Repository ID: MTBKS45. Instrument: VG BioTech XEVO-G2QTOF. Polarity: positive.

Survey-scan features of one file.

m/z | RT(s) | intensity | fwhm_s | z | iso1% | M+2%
176.971 | 4 | 3.2e2 | 1 | - | - | -
159.969 | 5 | 4.1e2 | 1 | - | - | -
171.151 | 5 | 2.8e2 | 1 | - | - | -
143.959 | 6 | 3.5e2 | 1 | - | - | -
186.960 | 7 | 3.6e2 | 1 | - | - | -
128.951 | 7 | 3.2e2 | 2 | - | - | -
135.946 | 10 | 2.8e2 | 1 | - | - | -
113.964 | 10 | 3.2e2 | 1 | - | - | -
158.003 | 10 | 3.4e2 | 6 | - | - | -
182.985 | 11 | 2.9e2 | 1 | - | - | -
128.949 | 11 | 3.3e2 | 2 | - | - | -
159.965 | 11 | 3.5e2 | 1 | - | - | -
143.959 | 12 | 3.1e2 | 5 | - | - | -
113.964 | 13 | 4.1e2 | 1 | 1 | 13 | -
158.004 | 14 | 3.1e2 | 2 | - | - | -
159.968 | 15 | 4.8e2 | 3 | - | - | -
159.974 | 15 | 3.3e2 | 1 | - | - | -
130.966 | 15 | 3.1e2 | 1 | - | - | -
158.000 | 15 | 2.8e2 | 2 | - | - | -
159.970 | 18 | 3.7e2 | 1 | - | - | -
143.961 | 19 | 3.5e2 | 1 | - | - | -
159.969 | 20 | 5.5e2 | 2 | - | - | -
130.966 | 21 | 3.8e2 | 1 | 1 | 18 | -
158.003 | 21 | 3.8e2 | 2 | - | - | -
128.950 | 21 | 2.9e2 | 2 | - | - | -
159.967 | 22 | 4.0e2 | 1 | - | - | -
159.972 | 23 | 4.1e2 | 1 | - | - | -
176.973 | 23 | 2.8e2 | 2 | - | - | -
113.964 | 23 | 2.8e2 | 4 | - | - | -
186.956 | 24 | 6.3e2 | 7 | - | - | -
158.002 | 25 | 3.4e2 | 1 | - | - | -
163.939 | 26 | 2.8e2 | 1 | - | - | -
159.965 | 27 | 3.3e2 | 1 | - | - | -
158.003 | 27 | 3.3e2 | 2 | - | - | -
143.959 | 28 | 3.1e2 | 0 | - | - | -
130.965 | 29 | 3.9e2 | 1 | - | - | -
128.949 | 29 | 3.2e2 | 2 | - | - | -
143.959 | 30 | 3.0e2 | 2 | - | - | -
128.952 | 30 | 2.8e2 | 1 | - | - | -
159.972 | 30 | 3.2e2 | 1 | - | - | -
130.967 | 31 | 3.9e2 | 1 | - | - | -
159.968 | 31 | 4.4e2 | 1 | - | - | -
158.003 | 31 | 3.0e2 | 2 | - | - | -
186.960 | 32 | 4.5e2 | 1 | 1 | 10 | -
143.959 | 32 | 3.7e2 | 1 | - | - | -
135.944 | 33 | 2.9e2 | 1 | - | - | -
158.003 | 33 | 3.6e2 | 2 | - | - | -
159.970 | 34 | 3.1e2 | 1 | - | - | -
159.967 | 35 | 4.1e2 | 1 | - | - | -
158.005 | 36 | 2.8e2 | 2 | - | - | -
186.956 | 37 | 5.0e2 | 3 | - | - | -
157.999 | 37 | 2.9e2 | 1 | - | - | -
143.958 | 38 | 2.8e2 | 3 | - | - | -
128.950 | 38 | 2.8e2 | 2 | - | - | -
130.966 | 40 | 3.8e2 | 1 | - | - | -
143.959 | 40 | 2.9e2 | 1 | - | - | -
186.957 | 41 | 4.6e2 | 2 | - | - | -
187.054 | 42 | 3.2e2 | 2 | - | - | -
255.940 | 42 | 3.0e2 | 1 | - | - | -
244.001 | 43 | 2.7e2 | 1 | - | - | -
152.040 | 43 | 3.9e2 | 1 | - | - | -
226.990 | 43 | 4.6e2 | 1 | - | - | -
153.033 | 43 | 6.6e2 | 1 | - | - | -
146.029 | 43 | 4.1e2 | 2 | - | - | -
257.976 | 43 | 2.8e2 | 2 | - | - | -
147.165 | 43 | 3.0e2 | 1 | - | - | -
268.944 | 43 | 4.9e2 | 1 | - | - | -
270.949 | 43 | 4.1e2 | 2 | - | - | -
240.969 | 43 | 3.3e2 | 1 | - | - | -
413.868 | 43 | 3.2e2 | 1 | - | - | -
105.002 | 43 | 3.7e2 | 1 | - | - | -
399.907 | 43 | 2.8e2 | 0 | - | - | -
540.880 | 44 | 3.4e2 | 3 | - | - | -
265.927 | 44 | 3.1e2 | 1 | - | - | -
226.986 | 44 | 3.0e2 | 2 | - | - | -
238.884 | 44 | 2.8e2 | 2 | - | - | -
183.963 | 44 | 6.5e2 | 3 | - | - | -
263.933 | 44 | 5.0e2 | 2 | - | - | -
156.016 | 44 | 4.4e2 | 1 | - | - | -
400.905 | 44 | 3.6e2 | 1 | - | - | -
296.942 | 44 | 2.9e2 | 1 | - | - | -
199.942 | 44 | 6.8e2 | 3 | - | - | -
268.948 | 44 | 6.5e2 | 2 | - | - | -
240.917 | 44 | 3.1e2 | 2 | - | - | -
132.130 | 44 | 2.9e2 | 1 | - | - | -
269.949 | 44 | 2.9e2 | 1 | - | - | -
156.014 | 44 | 6.2e2 | 4 | - | - | -
218.985 | 44 | 4.9e2 | 2 | - | - | -
383.934 | 44 | 3.2e2 | 1 | - | - | -
413.874 | 44 | 2.8e2 | 1 | - | - | -
102.031 | 44 | 2.7e2 | 1 | - | - | -
384.925 | 44 | 5.8e2 | 3 | 1 | 42 | -
410.924 | 44 | 5.0e2 | 2 | 1 | 37 | -
151.950 | 44 | 3.8e2 | 3 | - | - | -
102.034 | 44 | 3.4e2 | 2 | - | - | -
656.858 | 44 | 3.3e2 | 2 | - | - | -
412.914 | 44 | 3.0e2 | 1 | - | - | -
556.858 | 44 | 3.7e2 | 1 | - | - | -
428.893 | 44 | 3.2e2 | 2 | - | - | -
267.928 | 44 | 3.5e2 | 2 | - | - | -
442.879 | 44 | 4.3e2 | 1 | - | - | -
314.919 | 44 | 4.1e2 | 1 | - | - | -
314.952 | 44 | 4.0e2 | 1 | - | - | -
270.943 | 44 | 3.4e2 | 2 | - | - | -
442.874 | 44 | 5.6e2 | 1 | - | - | -
427.899 | 44 | 3.6e2 | 1 | - | - | -
638.884 | 44 | 3.5e2 | 2 | - | - | -
222.907 | 44 | 2.9e2 | 1 | - | - | -
384.937 | 45 | 2.8e2 | 1 | - | - | -
443.881 | 45 | 3.0e2 | 1 | - | - | -
244.000 | 45 | 3.4e2 | 1 | - | - | -
153.947 | 45 | 2.9e2 | 2 | - | - | -
141.958 | 45 | 4.2e2 | 2 | - | - | -
398.903 | 45 | 4.9e2 | 2 | - | - | -
257.978 | 45 | 3.0e2 | 2 | - | - | -
149.953 | 45 | 5.7e2 | 1 | - | - | -
218.981 | 45 | 3.3e2 | 1 | - | - | -
132.133 | 46 | 5.1e2 | 3 | - | - | -
226.987 | 46 | 2.9e2 | 1 | - | - | -
201.073 | 46 | 3.7e2 | 1 | - | - | -
269.046 | 46 | 2.9e2 | 1 | - | - | -
156.076 | 46 | 3.9e2 | 2 | - | - | -
147.113 | 46 | 6.0e2 | 2 | - | - | -
238.904 | 46 | 3.2e2 | 1 | - | - | -
115.086 | 47 | 4.9e2 | 2 | - | - | -
350.886 | 47 | 4.1e2 | 1 | - | - | -
420.968 | 47 | 3.6e2 | 2 | - | - | -
406.949 | 47 | 5.9e2 | 2 | - | - | -
422.924 | 47 | 2.7e2 | 1 | - | - | -
146.167 | 47 | 6.0e2 | 1 | - | - | -
504.770 | 47 | 3.1e2 | 2 | - | - | -
406.832 | 47 | 5.3e2 | 0 | - | - | -
294.842 | 47 | 2.9e2 | 1 | - | - | -
322.988 | 47 | 2.9e2 | 1 | - | - | -
338.843 | 47 | 3.3e2 | 1 | - | - | -
490.788 | 47 | 6.0e2 | 1 | - | - | -
656.713 | 47 | 4.7e2 | 1 | - | - | -
574.752 | 47 | 3.7e2 | 1 | - | - | -
211.009 | 47 | 3.1e2 | 1 | - | - | -
238.902 | 47 | 2.9e2 | 1 | - | - | -
740.673 | 48 | 4.1e2 | 1 | - | - | -
448.973 | 48 | 3.6e2 | 1 | - | - | -
420.961 | 48 | 3.3e2 | 1 | - | - | -
378.931 | 48 | 3.0e2 | 1 | - | - | -
292.972 | 48 | 6.5e2 | 3 | - | - | -
656.706 | 48 | 3.1e2 | 1 | - | - | -
628.825 | 48 | 4.0e2 | 2 | - | - | -
880.567 | 48 | 6.6e2 | 1 | - | - | -
390.944 | 48 | 5.2e2 | 1 | - | - | -
628.815 | 48 | 6.7e2 | 2 | - | - | -
572.747 | 48 | 4.3e2 | 2 | - | - | -
630.817 | 48 | 4.0e2 | 2 | - | - | -
1130.473 | 48 | 3.4e2 | 1 | - | - | -
1048.509 | 48 | 3.4e2 | 1 | - | - | -
1216.442 | 48 | 3.2e2 | 1 | - | - | -
207.889 | 48 | 4.9e2 | 1 | - | - | -
376.927 | 48 | 6.6e2 | 1 | - | - | -
292.967 | 48 | 5.0e2 | 1 | - | - | -
963.539 | 48 | 4.0e2 | 2 | - | - | -
965.532 | 48 | 3.0e2 | 1 | - | - | -
164.072 | 48 | 2.8e2 | 2 | - | - | -
252.037 | 48 | 4.2e2 | 1 | - | - | -
921.558 | 48 | 3.6e2 | 1 | - | - | -
642.834 | 48 | 3.5e2 | 2 | - | - | -
1384.322 | 48 | 2.8e2 | 1 | - | - | -
376.809 | 49 | 6.1e2 | 2 | - | - | -
1046.496 | 49 | 5.6e2 | 1 | 1 | 72 | -
794.599 | 49 | 5.3e2 | 1 | - | - | -
210.883 | 49 | 4.3e2 | 2 | - | - | -
1090.482 | 49 | 3.8e2 | 1 | - | - | -
442.794 | 49 | 3.2e2 | 1 | - | - | -
1174.450 | 49 | 3.0e2 | 1 | - | - | -
1132.451 | 49 | 5.8e2 | 2 | 1 | 37 | 41
882.581 | 49 | 4.8e2 | 1 | - | - | -
1006.524 | 49 | 3.8e2 | 1 | 1 | 44 | -
1049.485 | 49 | 3.0e2 | 1 | - | - | -
274.872 | 49 | 2.9e2 | 2 | - | - | -
1300.392 | 49 | 2.8e2 | 1 | - | - | -
1131.457 | 49 | 4.9e2 | 1 | 1 | 84 | 44
1006.509 | 49 | 3.0e2 | 1 | 1 | 98 | -
1091.467 | 49 | 2.9e2 | 1 | - | - | -
1216.418 | 49 | 5.1e2 | 1 | 1 | 44 | -
966.533 | 49 | 3.6e2 | 1 | - | - | -
526.760 | 49 | 3.3e2 | 2 | - | - | -
461.772 | 49 | 3.3e2 | 1 | - | - | -
630.689 | 49 | 3.8e2 | 1 | - | - | -
459.772 | 49 | 6.0e2 | 2 | - | - | -
1005.517 | 49 | 5.1e2 | 1 | - | - | -
132.129 | 49 | 3.3e2 | 1 | - | - | -
796.604 | 49 | 5.1e2 | 1 | - | - | -
965.549 | 49 | 4.9e2 | 1 | 1 | 70 | -
1132.490 | 49 | 3.0e2 | 1 | - | - | -
878.565 | 49 | 5.8e2 | 1 | - | - | -
798.612 | 49 | 2.7e2 | 2 | - | - | -
380.763 | 49 | 5.4e2 | 1 | - | - | -
716.617 | 49 | 4.9e2 | 1 | - | - | -
550.693 | 49 | 4.5e2 | 1 | - | - | -
800.577 | 49 | 3.2e2 | 1 | - | - | -
718.620 | 49 | 2.7e2 | 1 | - | - | -
319.877 | 50 | 4.8e2 | 1 | - | - | -
716.603 | 50 | 4.5e2 | 1 | - | - | -
964.549 | 50 | 4.2e2 | 1 | - | - | -
214.838 | 50 | 3.9e2 | 1 | - | - | -
418.732 | 50 | 4.0e2 | 1 | - | - | -
628.783 | 50 | 3.6e2 | 1 | - | - | -
548.694 | 50 | 6.6e2 | 1 | - | - | -
517.812 | 50 | 5.2e2 | 1 | - | - | -
571.758 | 50 | 3.4e2 | 1 | - | - | -
714.987 | 50 | 2.9e2 | 1 | - | - | -
632.654 | 50 | 6.2e2 | 1 | - | - | -
504.911 | 50 | 5.6e2 | 1 | - | - | -
754.798 | 50 | 4.6e2 | 2 | - | - | -
634.646 | 50 | 4.2e2 | 1 | - | - | -
630.782 | 50 | 3.8e2 | 1 | - | - | -
433.849 | 50 | 3.7e2 | 1 | - | - | -
382.766 | 50 | 3.5e2 | 1 | - | - | -
603.768 | 50 | 3.6e2 | 1 | - | - | -
296.808 | 50 | 6.3e2 | 1 | - | - | -
519.802 | 50 | 3.5e2 | 1 | - | - | -
351.884 | 50 | 3.4e2 | 1 | - | - | -
376.901 | 50 | 3.3e2 | 1 | - | - | -
460.860 | 50 | 3.3e2 | 1 | - | - | -
466.729 | 50 | 3.0e2 | 1 | - | - | -
319.873 | 50 | 6.6e2 | 1 | - | - | -
376.894 | 50 | 6.2e2 | 0 | - | - | -
235.913 | 50 | 5.0e2 | 1 | - | - | -
464.734 | 50 | 4.6e2 | 2 | - | - | -
547.063 | 50 | 4.7e2 | 1 | - | - | -
492.882 | 50 | 2.7e2 | 1 | - | - | -
112.896 | 51 | 3.7e2 | 1 | - | - | -
519.020 | 51 | 3.0e2 | 1 | - | - | -
532.708 | 51 | 2.8e2 | 1 | - | - | -
408.922 | 51 | 4.9e2 | 1 | - | - | -
280.818 | 51 | 4.7e2 | 1 | - | - | -
351.970 | 51 | 4.6e2 | 1 | - | - | -
331.873 | 51 | 3.0e2 | 1 | - | - | -
247.909 | 51 | 5.9e2 | 2 | - | - | -
195.064 | 51 | 5.6e2 | 2 | - | - | -
324.965 | 51 | 5.4e2 | 1 | - | - | -
425.139 | 51 | 4.6e2 | 1 | - | - | -
465.095 | 51 | 3.8e2 | 1 | - | - | -
355.856 | 51 | 3.8e2 | 1 | - | - | -
392.908 | 51 | 3.0e2 | 1 | - | - | -
195.068 | 51 | 2.8e2 | 1 | - | - | -
387.185 | 51 | 5.4e2 | 1 | - | - | -
207.207 | 51 | 4.4e2 | 0 | - | - | -
386.960 | 51 | 3.9e2 | 2 | - | - | -
396.874 | 51 | 4.2e2 | 1 | - | - | -
397.096 | 51 | 4.0e2 | 1 | - | - | -
470.807 | 51 | 3.8e2 | 1 | - | - | -
187.030 | 52 | 4.8e2 | 1 | - | - | -
383.847 | 52 | 4.0e2 | 1 | - | - | -
383.840 | 52 | 4.0e2 | 1 | - | - | -
245.181 | 52 | 3.8e2 | 0 | - | - | -
168.005 | 52 | 3.3e2 | 1 | - | - | -
156.075 | 52 | 5.0e2 | 1 | - | - | -
209.956 | 52 | 3.3e2 | 2 | - | - | -
133.060 | 52 | 6.8e2 | 4 | - | - | -
157.107 | 52 | 4.4e2 | 1 | - | - | -
176.895 | 52 | 4.4e2 | 2 | - | - | -
345.890 | 52 | 3.3e2 | 1 | - | - | -
215.070 | 52 | 3.1e2 | 1 | - | - | -
106.049 | 52 | 6.3e2 | 1 | - | - | -
134.045 | 52 | 5.8e2 | 1 | - | - | -
484.932 | 52 | 4.4e2 | 1 | - | - | -
399.145 | 52 | 3.3e2 | 1 | - | - | -
105.114 | 52 | 2.9e2 | 1 | - | - | -
348.779 | 52 | 4.2e2 | 1 | - | - | -
304.150 | 52 | 3.8e2 | 1 | - | - | -
102.053 | 52 | 3.2e2 | 1 | - | - | -
148.080 | 52 | 6.0e2 | 2 | - | - | -
411.781 | 52 | 5.4e2 | 1 | - | - | -
449.731 | 52 | 4.3e2 | 1 | - | - | -
139.915 | 53 | 6.2e2 | 2 | - | - | -
376.801 | 53 | 6.1e2 | 1 | - | - | -
550.681 | 53 | 3.0e2 | 1 | - | - | -
189.136 | 53 | 6.8e2 | 2 | - | - | -
187.032 | 53 | 3.9e2 | 1 | - | - | -
414.751 | 53 | 3.6e2 | 2 | - | - | -
186.036 | 53 | 3.4e2 | 0 | - | - | -
131.132 | 53 | 4.1e2 | 1 | - | - | -
240.871 | 53 | 4.0e2 | 1 | - | - | -
240.865 | 53 | 4.4e2 | 2 | - | - | -
411.778 | 53 | 2.8e2 | 2 | - | - | -
102.055 | 53 | 4.0e2 | 2 | - | - | -
296.063 | 53 | 4.0e2 | 1 | - | - | -
249.037 | 53 | 3.4e2 | 2 | - | - | -
222.025 | 53 | 2.9e2 | 1 | - | - | -
388.902 | 53 | 3.3e2 | 0 | - | - | -
176.105 | 54 | 6.2e2 | 1 | - | - | -
388.907 | 54 | 3.7e2 | 1 | - | - | -
139.912 | 54 | 3.7e2 | 1 | - | - | -
120.066 | 54 | 3.7e2 | 0 | - | - | -
219.024 | 55 | 3.0e2 | 1 | - | - | -
176.101 | 55 | 4.1e2 | 1 | - | - | -
353.084 | 56 | 5.5e2 | 2 | 1 | 15 | -
273.973 | 56 | 3.3e2 | 1 | - | - | -
369.945 | 56 | 2.9e2 | 1 | - | - | -
205.081 | 56 | 4.1e2 | 2 | - | - | -
372.922 | 56 | 2.8e2 | 1 | - | - | -
299.119 | 57 | 2.8e2 | 1 | - | - | -
191.102 | 57 | 4.8e2 | 1 | - | - | -
203.149 | 57 | 4.9e2 | 1 | - | - | -
176.103 | 57 | 4.8e2 | 3 | - | - | -
565.002 | 57 | 4.3e2 | 1 | - | - | -
177.060 | 57 | 4.2e2 | 2 | - | - | -
148.079 | 57 | 3.5e2 | 2 | - | - | -
624.129 | 57 | 3.8e2 | 1 | - | - | -
344.126 | 57 | 3.1e2 | 1 | - | - | -
323.072 | 57 | 3.4e2 | 4 | - | - | -
313.119 | 57 | 5.7e2 | 1 | - | - | -
576.137 | 57 | 4.6e2 | 1 | - | - | -
176.105 | 57 | 4.0e2 | 1 | - | - | -
591.109 | 57 | 3.9e2 | 2 | - | - | -
371.158 | 57 | 2.7e2 | 1 | - | - | -
203.152 | 57 | 4.5e2 | 2 | - | - | -
263.093 | 57 | 3.1e2 | 1 | - | - | -
124.037 | 57 | 3.0e2 | 1 | - | - | -
515.957 | 58 | 4.4e2 | 1 | - | - | -
327.118 | 58 | 4.3e2 | 1 | - | - | -
127.037 | 58 | 4.2e2 | 1 | - | - | -
263.083 | 58 | 3.7e2 | 1 | - | - | -
332.132 | 58 | 6.1e2 | 1 | - | - | -
633.118 | 58 | 5.6e2 | 1 | - | - | -
671.066 | 58 | 4.7e2 | 2 | - | - | -
129.062 | 58 | 4.6e2 | 1 | - | - | -
176.122 | 58 | 3.8e2 | 1 | - | - | -
372.115 | 58 | 3.7e2 | 3 | - | - | -
348.070 | 58 | 3.5e2 | 3 | - | - | -
515.968 | 58 | 2.8e2 | 1 | - | - | -
157.013 | 58 | 4.1e2 | 3 | - | - | -
177.063 | 58 | 3.5e2 | 2 | - | - | -
539.141 | 58 | 3.4e2 | 2 | - | - | -
555.156 | 58 | 2.8e2 | 1 | - | - | -
184.076 | 58 | 4.1e2 | 1 | - | - | -
461.992 | 58 | 3.5e2 | 1 | - | - | -
132.047 | 58 | 5.7e2 | 3 | - | - | -
328.119 | 58 | 5.4e2 | 1 | - | - | -
263.087 | 58 | 4.2e2 | 2 | - | - | -
325.073 | 58 | 3.6e2 | 1 | - | - | -
613.167 | 58 | 3.2e2 | 2 | - | - | -
591.076 | 58 | 3.0e2 | 1 | - | - | -
129.018 | 58 | 4.8e2 | 1 | - | - | -
276.002 | 58 | 4.3e2 | 2 | - | - | -
584.121 | 58 | 4.2e2 | 3 | - | - | -
143.034 | 58 | 3.7e2 | 3 | - | - | -
554.130 | 58 | 3.2e2 | 1 | - | - | -
261.035 | 58 | 2.9e2 | 3 | - | - | -
128.053 | 58 | 5.8e2 | 2 | - | - | -
337.091 | 58 | 4.8e2 | 2 | - | - | -
585.119 | 58 | 3.0e2 | 1 | - | - | -
175.021 | 59 | 4.2e2 | 2 | - | - | -
664.121 | 59 | 4.1e2 | 1 | - | - | -
276.004 | 59 | 3.0e2 | 1 | - | - | -
118.033 | 59 | 2.8e2 | 2 | - | - | -
118.030 | 59 | 3.9e2 | 1 | - | - | -
473.159 | 59 | 4.5e2 | 1 | - | - | -
377.045 | 59 | 2.9e2 | 1 | - | - | -
303.139 | 59 | 2.8e2 | 1 | - | - | -
555.135 | 59 | 5.8e2 | 2 | - | - | -
133.057 | 59 | 5.0e2 | 1 | - | - | -
633.107 | 59 | 3.6e2 | 2 | 1 | 46 | -
504.163 | 59 | 3.1e2 | 1 | - | - | -
482.106 | 59 | 3.1e2 | 3 | 1 | 34 | -
148.064 | 59 | 4.2e2 | 2 | - | - | -
146.062 | 59 | 3.8e2 | 3 | - | - | -
383.078 | 59 | 3.5e2 | 2 | - | - | -
132.050 | 59 | 3.5e2 | 1 | - | - | -
130.031 | 59 | 3.3e2 | 1 | - | - | -
197.047 | 59 | 6.1e2 | 2 | - | - | -
124.040 | 59 | 4.1e2 | 2 | - | - | -
250.015 | 59 | 6.8e2 | 4 | - | - | -
612.171 | 59 | 5.7e2 | 2 | - | - | -
131.034 | 59 | 4.5e2 | 1 | - | - | -
134.047 | 59 | 2.9e2 | 1 | - | - | -
337.087 | 59 | 4.4e2 | 1 | - | - | -
230.988 | 59 | 4.5e2 | 1 | - | - | -
145.050 | 59 | 3.2e2 | 1 | - | - | -
360.086 | 60 | 3.8e2 | 1 | - | - | -
203.149 | 60 | 3.5e2 | 1 | - | - | -
503.150 | 60 | 6.2e2 | 2 | 1 | 35 | -
612.181 | 60 | 3.4e2 | 1 | - | - | -
210.061 | 60 | 3.2e2 | 2 | - | - | -
265.113 | 60 | 2.8e2 | 1 | - | - | -
236.021 | 60 | 4.7e2 | 1 | - | - | -
325.075 | 60 | 3.3e2 | 1 | - | - | -
229.152 | 60 | 3.5e2 | 1 | - | - | -
133.059 | 60 | 4.2e2 | 5 | - | - | -
382.045 | 60 | 4.1e2 | 1 | - | - | -
256.080 | 60 | 4.0e2 | 1 | - | - | -
745.139 | 60 | 3.5e2 | 1 | - | - | -
184.073 | 60 | 3.6e2 | 0 | - | - | -
169.038 | 60 | 3.7e2 | 2 | - | - | -
360.102 | 60 | 3.2e2 | 1 | - | - | -
438.053 | 60 | 3.1e2 | 1 | - | - | -
313.144 | 61 | 6.4e2 | 2 | - | - | -
157.014 | 61 | 4.2e2 | 2 | - | - | -
198.042 | 61 | 4.9e2 | 1 | - | - | -
115.038 | 61 | 4.2e2 | 1 | - | - | -
664.107 | 61 | 4.1e2 | 2 | - | - | -
